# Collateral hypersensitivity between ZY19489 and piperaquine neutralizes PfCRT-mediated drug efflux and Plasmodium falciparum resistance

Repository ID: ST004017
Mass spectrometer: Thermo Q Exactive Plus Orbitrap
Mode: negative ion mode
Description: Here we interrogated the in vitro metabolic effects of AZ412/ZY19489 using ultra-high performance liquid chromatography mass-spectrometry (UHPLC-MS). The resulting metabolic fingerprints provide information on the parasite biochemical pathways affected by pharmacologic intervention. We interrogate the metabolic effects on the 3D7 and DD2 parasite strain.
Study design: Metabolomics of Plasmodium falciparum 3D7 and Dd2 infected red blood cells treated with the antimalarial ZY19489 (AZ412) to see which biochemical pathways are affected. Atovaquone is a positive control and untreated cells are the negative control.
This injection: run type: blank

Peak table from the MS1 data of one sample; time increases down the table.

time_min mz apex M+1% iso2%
18.38 331.186 7.2e4 - -
18.39 299.234 1.1e5 - -
18.40 316.213 3.9e5 - -
18.40 297.182 1.6e5 - -
18.41 323.162 7.9e4 - -
18.41 279.143 6.1e4 - -
18.43 507.344 4.0e5 30 -
18.43 480.345 3.0e5 27 -
18.43 457.329 1.8e5 28 -
18.43 527.370 1.3e5 - -
18.43 454.328 1.0e5 - -
18.43 261.171 7.2e4 - -
18.43 400.271 7.2e4 - -
18.43 286.129 6.5e4 - -
18.43 317.216 6.4e4 - -
18.43 540.338 5.3e4 - -
18.44 282.135 1.3e5 - -
18.44 427.355 1.2e5 - -
18.44 533.394 1.1e5 - -
18.44 452.314 9.4e4 - -
18.44 495.308 8.1e4 - -
18.44 294.132 6.6e4 - -
18.44 322.166 6.3e4 - -
18.44 543.366 6.1e4 - -
18.44 329.175 5.7e4 - -
18.45 424.091 2.9e5 16 -
18.45 330.177 2.7e5 - -
18.45 469.292 2.5e5 24 -
18.45 540.366 2.3e5 27 -
18.45 511.339 1.8e5 28 -
18.45 511.412 1.3e5 27 -
18.45 499.303 1.3e5 - -
18.45 497.324 1.2e5 - -
18.45 493.329 1.1e5 25 -
18.45 330.172 1.0e5 - -
18.45 510.355 7.9e4 - -
18.45 724.414 7.5e4 - -
18.45 415.210 7.0e4 - -
18.45 429.278 6.0e4 - -
18.45 479.313 5.7e4 - -
18.46 456.308 4.8e5 24 -
18.46 359.165 4.7e5 12 17
18.46 523.339 3.3e5 27 -
18.46 449.303 3.1e5 20 51
18.46 404.169 2.8e5 - -
18.46 403.172 2.8e5 - -
18.46 473.324 1.9e5 24 -
18.46 524.371 1.9e5 30 -
18.46 539.334 1.8e5 - -
18.46 485.341 1.8e5 - -
18.46 400.234 1.7e5 19 -
18.46 610.318 1.2e5 - -
18.46 484.339 1.2e5 - -
18.46 358.169 1.2e5 - -
18.46 481.292 1.1e5 - -
18.46 399.360 1.1e5 - -
18.46 386.255 1.0e5 - -
18.46 256.228 1.0e5 - -
18.46 402.176 9.7e4 - -
18.46 553.350 9.3e4 - -
18.46 552.402 9.2e4 - -
18.46 508.339 8.5e4 - -
18.46 566.454 8.2e4 - -
18.46 761.618 8.1e4 39 -
18.46 324.122 8.0e4 - -
18.46 513.355 7.7e4 - -
18.46 336.161 7.7e4 - -
18.46 522.392 6.8e4 - -
18.46 513.282 6.5e4 - -
18.46 413.308 6.4e4 - -
18.46 521.324 6.3e4 - -
18.46 527.334 6.1e4 - -
18.46 387.323 6.0e4 - -
18.46 436.319 5.9e4 - -
18.46 567.307 5.7e4 - -
18.46 416.189 5.6e4 - -
18.46 537.319 5.6e4 - -
18.47 452.266 5.1e5 25 -
18.47 485.324 2.1e5 28 -
18.47 470.324 1.9e5 26 -
18.47 374.177 1.6e5 - -
18.47 529.349 1.5e5 24 -
18.47 611.314 1.3e5 27 -
18.47 373.181 1.1e5 - -
18.47 526.386 1.1e5 31 -
18.47 509.324 1.1e5 - -
18.47 482.360 1.0e5 - -
18.47 483.308 7.7e4 - -
18.47 565.423 7.2e4 - -
18.47 459.308 6.8e4 - -
18.47 262.122 6.7e4 - -
18.47 542.381 6.6e4 - -
18.47 441.298 6.5e4 - -
18.47 499.339 6.3e4 - -
18.47 513.318 6.1e4 - -
18.47 416.206 5.7e4 - -
18.47 552.366 5.5e4 - -
18.47 418.184 5.4e4 - -
18.48 495.345 4.3e5 24 -
18.48 434.303 3.3e5 27 -
18.48 537.355 1.4e5 - -
18.48 538.387 1.3e5 30 -
18.48 538.350 1.1e5 - -
18.48 512.371 7.8e4 - -
18.49 303.193 1.0e5 - -
18.51 267.172 2.1e5 - -
18.51 489.295 1.3e5 - -
18.51 352.286 7.6e4 - -
18.51 356.187 7.4e4 - -
18.52 364.196 1.4e5 - -
18.52 322.165 1.2e5 - -
18.52 364.160 9.5e4 - -
18.52 363.200 8.1e4 - -
18.52 527.443 6.5e4 - -
18.52 448.319 5.6e4 - -
18.52 295.239 5.6e4 - -
18.53 483.345 3.1e5 23 -
18.53 481.329 2.2e5 25 -
18.53 480.297 5.8e4 - -
18.54 455.350 2.5e5 34 -
18.54 260.150 2.1e5 - -
18.54 555.329 1.4e5 33 -
18.54 260.187 9.4e4 - -
18.54 466.282 8.2e4 - -
18.54 384.276 7.8e4 - -
18.54 429.208 6.7e4 - -
18.54 344.193 6.5e4 - -
18.54 399.287 5.6e4 - -
18.55 402.212 5.2e5 18 -
18.55 441.334 3.8e5 26 -
18.55 353.161 3.0e5 17 -
18.55 252.124 1.9e5 - -
18.55 356.281 1.5e5 - -
18.55 539.371 1.3e5 - -
18.55 417.156 1.2e5 - -
18.55 555.366 1.1e5 - -
18.55 499.449 8.3e4 - -
18.55 430.204 8.1e4 - -
18.55 339.193 7.3e4 - -
18.55 405.283 6.3e4 - -
18.55 407.329 6.1e4 - -
18.55 307.167 5.5e4 - -
18.55 471.345 5.4e4 - -
18.56 401.215 2.3e5 - -
18.56 593.382 2.2e5 31 -
18.56 522.355 1.5e5 32 -
18.56 321.182 1.4e5 - -
18.56 497.360 1.3e5 - -
18.56 278.153 1.1e5 - -
18.56 511.376 8.6e4 - -
18.56 359.183 8.2e4 - -
18.56 468.345 7.9e4 - -
18.56 495.326 7.3e4 - -
18.56 360.201 7.3e4 - -
18.56 264.124 7.1e4 - -
18.56 520.340 6.3e4 - -
18.56 554.381 6.2e4 - -
18.56 592.398 5.7e4 - -
18.56 265.192 5.7e4 - -
18.57 358.278 2.3e5 - -
18.57 453.443 2.2e5 29 -
18.57 328.286 1.9e5 24 -
18.57 525.409 1.8e5 28 -
18.57 362.198 1.4e5 - -
18.57 271.167 1.3e5 - -
18.57 406.280 1.2e5 - -
18.57 326.161 1.2e5 - -
18.57 331.180 1.0e5 - -
18.57 292.155 9.7e4 - -
18.57 539.424 8.9e4 - -
18.57 354.156 8.2e4 - -
18.57 324.255 7.7e4 - -
18.57 250.158 6.5e4 - -
18.58 252.197 3.1e5 14 -
18.58 369.276 3.1e5 18 -
18.58 367.297 2.7e5 21 -
18.58 481.310 2.7e5 27 -
18.58 348.182 2.0e5 - -
18.58 285.182 1.7e5 - -
18.58 307.239 1.3e5 - -
18.58 340.177 1.1e5 - -
18.58 320.151 1.0e5 - -
18.58 312.146 9.7e4 - -
18.58 314.179 9.5e4 - -
18.58 368.172 7.6e4 - -
18.58 455.278 6.9e4 - -
18.58 470.397 5.7e4 - -
18.58 388.266 5.6e4 - -
18.59 286.203 2.1e5 - -
18.59 468.309 1.8e5 - -
18.59 340.286 1.6e5 - -
18.59 327.266 1.5e5 - -
18.59 342.265 1.1e5 - -
18.59 293.140 1.0e5 - -
18.59 333.196 9.6e4 - -
18.59 506.361 8.0e4 - -
18.59 338.162 6.9e4 - -
18.59 269.089 6.2e4 - -
18.59 429.334 6.1e4 - -
18.59 411.178 6.1e4 - -
